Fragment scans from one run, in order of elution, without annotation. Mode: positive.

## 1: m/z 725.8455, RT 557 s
# Product m/z;Abund
117.091;18
175.136;17
186.128;14
215.149;11
389.255;23
409.271;19
438.299;19
447.300;22
467.315;17
496.335;18
496.844;13
505.340;21
544.513;15
563.386;14
621.426;11
667.339;17
668.503;20
669.513;11
679.469;21
701.461;16
701.806;16
708.206;13
723.405;65
723.494;11
725.845;999

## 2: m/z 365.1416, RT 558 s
# Product m/z;Abund
90.978;272
158.966;221
161.020;67
226.955;104
300.888;52
363.217;69
365.142;999

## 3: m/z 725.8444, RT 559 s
# Product m/z;Abund
99.081;10
186.128;10
309.284;11
380.251;13
389.257;14
409.274;19
438.297;25
447.299;15
467.314;15
496.337;25
505.343;15
525.362;13
544.516;10
545.518;11
554.381;11
563.383;13
621.430;14
667.344;22
668.511;21
679.470;18
707.956;9
723.407;74
725.845;999

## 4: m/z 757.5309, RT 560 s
# Product m/z;Abund
117.093;10
157.106;7
186.127;14
226.956;9
309.287;28
447.297;12
621.432;6
679.468;6
726.172;9
727.252;6
727.500;17
728.006;9
728.513;14
729.001;9
731.150;17
731.488;16
731.811;8
737.501;6
741.237;7
744.675;5
754.006;10
754.433;6
754.505;19
754.562;11
755.501;17
755.571;30
755.827;8
756.005;7
757.533;999

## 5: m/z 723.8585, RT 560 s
# Product m/z;Abund
99.083;454
117.092;741
146.984;487
371.248;496
380.250;673
389.256;745
409.273;759
409.775;854
438.300;901
438.797;445
447.300;971
467.320;833
496.340;999
496.840;477
505.342;547
525.360;666
542.501;666
554.384;570
563.390;442
667.342;671
668.507;836
679.473;985
708.204;589
708.451;494
721.149;501
721.485;931

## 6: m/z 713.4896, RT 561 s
# Product m/z;Abund
108.088;29
115.076;35
117.091;43
157.104;27
175.135;27
226.954;21
306.288;30
309.284;48
380.258;21
389.257;33
409.270;37
429.289;23
438.296;40
438.795;34
447.298;46
467.319;43
496.340;54
496.844;22
505.343;41
525.354;24
554.378;28
563.389;27
621.429;23
679.471;31
690.490;61
690.986;38
696.944;19
697.201;29
697.701;32
700.641;19
709.974;30
710.470;26
711.494;39
711.797;21
711.964;27
713.487;999

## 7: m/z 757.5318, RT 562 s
# Product m/z;Abund
117.092;6
309.284;10
389.259;8
447.300;7
505.344;7
563.387;8
679.467;5
731.490;7
754.509;6
755.519;8
755.565;7
757.532;999

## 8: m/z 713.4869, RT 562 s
# Product m/z;Abund
108.086;19
115.076;25
117.091;44
157.125;27
175.137;33
186.126;25
233.178;22
306.284;30
309.282;28
331.212;16
351.229;29
371.248;18
380.251;28
389.260;17
409.271;38
438.297;33
438.798;19
447.297;30
467.317;59
467.824;18
496.339;35
496.838;17
505.343;26
525.365;30
554.382;18
632.439;19
690.488;44
690.989;23
697.210;24
697.454;31
709.983;25
710.467;16
710.992;16
711.474;23
711.547;31
713.488;999

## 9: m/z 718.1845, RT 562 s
# Product m/z;Abund
117.092;127
175.135;150
184.076;81
186.126;87
306.283;66
313.204;61
331.217;85
342.222;60
351.227;124
380.253;144
380.750;77
389.258;151
409.274;220
409.778;90
438.296;273
438.801;134
447.300;149
467.317;248
467.817;111
468.322;67
496.337;265
496.842;111
505.341;122
525.360;149
525.864;70
554.380;122
563.387;138
583.405;77
714.490;397
714.988;417
715.486;262
715.539;188
715.809;61
715.960;82
716.140;738
716.477;999

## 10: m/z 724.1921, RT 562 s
# Product m/z;Abund
117.093;567
175.137;468
186.130;476
351.231;578
380.256;635
389.263;573
409.272;728
409.774;538
438.297;915
447.301;871
467.318;995
467.820;516
496.338;999
496.842;723
505.344;443
544.516;478
554.380;624
554.884;549
621.427;448
666.494;487
668.506;651
701.804;540
702.132;454
702.462;452
708.465;494
721.487;732
722.493;448

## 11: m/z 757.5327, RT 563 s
# Product m/z;Abund
175.136;6
309.283;5
389.258;7
447.298;10
505.343;8
563.383;5
621.427;6
737.520;5
754.527;7
755.027;8
755.522;5
757.533;999

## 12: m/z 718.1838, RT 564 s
# Product m/z;Abund
117.092;76
157.104;61
175.135;75
184.076;76
186.127;54
233.180;69
309.285;74
313.203;62
371.242;61
380.256;109
380.755;94
389.257;95
409.274;191
409.773;83
438.295;185
438.798;85
447.301;169
467.318;189
467.820;120
496.341;177
496.840;91
505.344;120
525.359;135
525.855;75
554.385;130
563.386;61
621.428;52
679.468;59
714.489;224
714.990;228
715.481;202
715.539;113
715.813;57
716.142;775
716.477;999
716.553;75

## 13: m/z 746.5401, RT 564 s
# Product m/z;Abund
99.083;68
117.093;182
133.088;53
157.105;79
157.124;74
175.136;126
186.125;69
233.177;123
309.285;141
313.204;111
331.213;85
371.248;79
389.256;189
445.286;63
447.303;282
448.300;68
505.343;229
563.384;216
564.391;68
621.431;164
622.439;51
679.470;152
680.472;63
713.488;72
713.993;58
725.513;880
725.846;999
726.182;652
726.517;373
726.846;185
735.867;78
737.507;107
743.549;57
744.499;100
744.667;50
744.848;135

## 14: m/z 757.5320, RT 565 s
# Product m/z;Abund
117.092;7
389.258;7
447.299;8
505.346;10
563.387;6
621.430;5
757.533;999

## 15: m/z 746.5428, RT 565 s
# Product m/z;Abund
99.080;80
115.076;84
117.092;237
157.104;94
157.125;83
175.135;213
186.127;100
233.180;128
309.285;160
313.204;89
331.211;90
389.260;278
445.281;63
447.299;255
448.306;67
505.342;273
506.344;90
561.374;58
563.386;257
564.388;68
621.428;182
622.428;66
679.469;156
680.468;61
725.511;999
725.845;993
726.179;624
726.456;58
726.511;293
726.844;127
737.515;158
738.521;53
743.547;61
744.510;101
744.814;72
744.860;108

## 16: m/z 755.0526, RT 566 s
# Product m/z;Abund
117.093;736
157.106;279
157.126;234
175.135;559
186.127;366
233.176;367
309.286;700
331.215;330
389.258;724
447.301;999
505.345;854
506.345;220
563.385;654
621.430;698
622.427;223
679.466;383
730.815;567
731.147;814
731.492;434
737.517;356
738.509;221
751.532;613
752.529;366
753.501;329

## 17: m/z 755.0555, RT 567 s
# Product m/z;Abund
117.093;589
157.108;300
157.121;360
175.137;385
186.125;518
233.177;268
309.283;635
389.257;622
447.300;963
448.301;267
505.342;999
563.386;868
621.424;758
679.467;572
680.470;321
730.822;831
731.154;708
731.486;718
731.824;336
737.475;290
737.512;411
751.528;535
752.496;348
752.535;335
753.490;512

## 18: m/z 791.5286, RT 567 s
# Product m/z;Abund
117.094;22
309.284;61
365.141;27
467.313;26
725.511;22
745.492;32
746.168;23
756.524;123
757.027;77
757.411;31
757.534;999
758.035;739
758.536;423
759.041;169
759.541;38
770.993;33
771.237;23
788.559;42
788.840;27
789.522;404
789.856;377
791.533;23

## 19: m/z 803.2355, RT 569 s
# Product m/z;Abund
99.081;21
133.086;29
226.953;25
309.282;88
380.253;15
409.277;16
409.773;16
438.799;20
467.315;20
496.338;24
496.840;15
525.359;25
583.402;21
757.532;29
758.044;32
760.172;26
760.503;27
760.843;27
770.737;22
770.987;21
771.242;17
782.498;20
795.560;19
799.544;49
799.855;35
800.061;51
800.559;37
801.486;29
801.551;37
803.235;999

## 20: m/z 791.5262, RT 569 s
# Product m/z;Abund
115.078;32
117.094;26
133.088;33
186.126;34
309.283;118
365.149;27
389.255;29
467.815;37
496.333;28
725.507;26
726.185;28
745.492;60
745.822;27
746.171;32
756.528;188
757.023;183
757.533;999
758.035;672
758.537;430
759.038;182
759.540;53
759.985;28
770.740;50
770.990;54
771.245;65
771.493;38
787.556;61
788.061;101
788.510;39
788.552;46
788.843;34
789.190;52
789.388;26
789.518;581
789.750;36
789.854;727

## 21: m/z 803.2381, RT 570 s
# Product m/z;Abund
226.953;19
309.286;61
380.253;14
409.273;20
467.321;28
496.844;14
525.362;19
525.857;14
554.881;15
621.441;16
641.451;16
737.513;18
745.824;14
759.739;17
760.506;19
770.502;26
770.740;21
770.987;20
771.247;16
782.510;18
782.760;19
799.558;44
799.870;20
800.050;34
800.219;16
800.543;33
801.562;15
803.236;999

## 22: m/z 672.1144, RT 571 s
# Product m/z;Abund
158.965;75
226.955;102
280.269;68
309.285;224
652.925;97
653.183;77
653.675;75
653.922;60
656.223;65
656.413;127
656.613;82
656.811;96
657.016;83
668.696;62
668.788;96
668.969;59
669.465;240
669.858;70
670.108;70
670.470;118
670.523;60
672.116;999

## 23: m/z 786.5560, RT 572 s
# Product m/z;Abund
184.077;10
309.283;32
310.291;10
389.258;9
447.299;10
505.345;11
737.509;9
748.736;13
749.238;10
756.532;14
757.029;17
757.529;56
758.027;35
758.539;8
760.173;25
760.505;54
760.840;31
761.180;18
770.496;22
770.748;53
770.994;66
771.245;34
782.760;13
783.023;9
783.552;22
783.609;22
783.889;21
784.232;14
784.550;17
784.617;15
784.887;12
786.553;999

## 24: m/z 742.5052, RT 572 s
# Product m/z;Abund
117.093;16
226.952;15
265.966;13
309.284;54
310.285;16
387.243;19
389.261;16
621.425;18
678.611;20
716.147;56
716.479;55
716.811;39
717.138;24
717.485;22
718.059;15
719.509;19
720.014;17
720.532;16
725.515;101
725.854;76
726.184;36
726.467;21
726.727;17
727.082;19
727.255;29
738.981;16
739.464;13
739.513;16
739.584;41
740.019;13
740.507;33
740.593;15
740.993;16
742.508;999

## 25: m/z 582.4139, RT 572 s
# Product m/z;Abund
158.964;26
226.956;42
240.921;34
242.923;31
308.909;34
330.891;65
348.908;47
579.365;25
579.421;34
580.411;54
582.414;999

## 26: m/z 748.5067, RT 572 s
# Product m/z;Abund
115.076;48
117.090;24
175.136;22
177.117;23
226.953;24
309.283;37
447.297;35
678.615;79
679.477;25
679.612;43
701.452;35
701.806;23
725.509;840
725.845;999
726.029;23
726.180;631
726.417;24
726.516;442
726.849;134
727.179;38
730.225;24
730.826;28
744.859;92
745.191;104
745.494;530
745.830;597
746.161;438
746.500;228
746.844;75

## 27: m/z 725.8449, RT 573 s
# Product m/z;Abund
117.093;7
175.133;6
309.283;8
351.232;7
380.252;9
380.754;7
389.256;11
409.274;13
409.776;9
438.292;16
438.797;8
447.303;14
467.315;17
467.820;8
496.341;12
496.843;10
505.341;9
525.361;9
525.857;7
554.381;12
554.887;7
563.383;7
621.430;8
668.513;6
679.468;10
701.466;10
701.795;12
702.131;8
725.845;999

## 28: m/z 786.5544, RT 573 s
# Product m/z;Abund
117.092;6
309.284;11
389.259;8
447.299;7
505.345;7
563.385;10
621.429;7
679.474;5
737.510;6
748.983;9
757.534;10
758.041;7
760.505;13
760.840;8
770.501;9
770.747;23
770.993;23
771.243;13
782.761;5
783.565;10
783.594;10
783.893;7
784.222;7
784.517;6
784.556;8
784.859;6
786.554;999

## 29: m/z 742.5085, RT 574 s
# Product m/z;Abund
226.950;18
309.287;48
678.613;45
716.145;69
716.473;64
716.819;37
717.144;20
720.015;19
720.504;17
725.514;206
725.847;99
726.177;34
726.465;40
726.658;20
726.721;73
726.856;27
726.966;63
727.067;20
727.219;32
737.508;23
738.736;18
739.529;39
739.577;50
740.493;19
740.584;43
740.987;17
742.510;999

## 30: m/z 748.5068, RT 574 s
# Product m/z;Abund
226.953;33
309.284;27
678.612;93
679.615;24
702.133;37
725.511;784
725.844;999
726.179;592
726.514;309
726.848;140
727.178;38
730.476;25
730.820;50
731.160;29
731.488;20
735.862;34
744.847;96
745.190;152
745.496;321
745.828;442
746.027;24
746.161;229
746.496;155
746.834;55
746.969;21

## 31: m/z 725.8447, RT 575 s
# Product m/z;Abund
117.092;8
186.127;6
309.281;6
351.232;6
380.251;13
389.258;12
409.275;13
409.776;8
438.293;18
438.799;15
447.298;13
467.317;17
467.820;7
496.335;14
496.839;6
505.343;7
525.355;10
554.383;8
554.883;5
563.382;9
621.432;7
679.470;11
701.461;9
701.795;10
702.133;10
725.845;999

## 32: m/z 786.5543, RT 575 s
# Product m/z;Abund
117.092;6
175.135;6
389.254;6
447.299;7
505.344;7
563.386;6
621.432;7
770.490;6
770.741;9
770.996;8
783.598;6
786.554;999

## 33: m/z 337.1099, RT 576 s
# Product m/z;Abund
335.183;126
337.111;999

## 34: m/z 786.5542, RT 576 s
# Product m/z;Abund
117.093;5
175.136;5
389.260;7
447.299;8
505.344;8
563.387;8
621.428;7
679.471;6
770.742;6
770.999;5
786.554;999

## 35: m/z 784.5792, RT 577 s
# Product m/z;Abund
117.092;400
157.104;195
175.135;369
186.127;199
233.178;160
331.213;191
389.256;448
447.302;550
505.339;489
563.382;443
621.427;396
622.429;189
679.473;306
725.508;171
725.846;288
726.179;181
737.514;298
748.979;185
760.174;158
760.504;159
770.492;225
770.742;395
770.997;297
781.505;637
781.754;999
782.004;968
782.254;440
782.504;373
784.583;179

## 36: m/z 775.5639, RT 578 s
# Product m/z;Abund
117.092;852
157.107;200
157.123;253
175.136;424
186.128;292
233.180;278
313.202;263
331.216;309
371.246;206
389.257;777
390.262;194
447.297;999
448.303;252
505.339;946
506.349;266
563.385;594
564.390;205
619.413;179
621.431;674
622.430;216
679.474;531
680.477;214
725.507;180
726.517;179
737.517;352
737.974;186
738.517;172
759.496;311
759.741;614
759.991;492
760.242;271
760.491;195
772.032;326
772.535;200
773.536;203
773.999;180

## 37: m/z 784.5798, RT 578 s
# Product m/z;Abund
117.093;455
157.106;270
157.123;240
175.134;363
186.127;381
233.177;190
331.213;261
389.257;524
447.301;661
503.329;196
505.340;762
563.386;642
564.387;182
621.426;623
679.474;466
725.849;298
737.515;379
748.725;203
760.495;192
770.495;211
770.736;381
770.999;272
781.500;726
781.753;999
782.006;967
782.250;486
782.506;462

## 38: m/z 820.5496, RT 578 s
# Product m/z;Abund
785.544;75
786.050;48
786.555;999
787.057;945
787.467;24
787.559;496
788.060;182
788.564;54
802.909;40
803.241;37
803.765;34
804.018;43
804.262;20
804.526;21
818.533;29
818.872;58
820.561;34

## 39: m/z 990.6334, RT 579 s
# Product m/z;Abund
133.088;228
309.286;967
337.108;301
692.820;269
760.803;245
786.559;280
931.943;362
932.282;441
946.276;505
946.624;999
946.963;441
947.298;570
953.175;275
966.297;263
975.645;292

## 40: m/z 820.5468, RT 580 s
# Product m/z;Abund
785.544;95
786.050;75
786.555;999
787.056;943
787.558;595
788.059;195
788.561;52
802.902;71
803.238;73
803.570;32
803.763;33
804.018;36
816.578;21
817.080;26
818.528;23
818.875;105

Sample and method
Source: Homo sapiens
Instrument: impact
Sample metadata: clinical group: healthy; material: feces; method: C18 reverse phase, positive ESI, Bruker Maxis Impact; extract: methanol-water (1:1)
Title: SEED Grants - - Fecal
Accession: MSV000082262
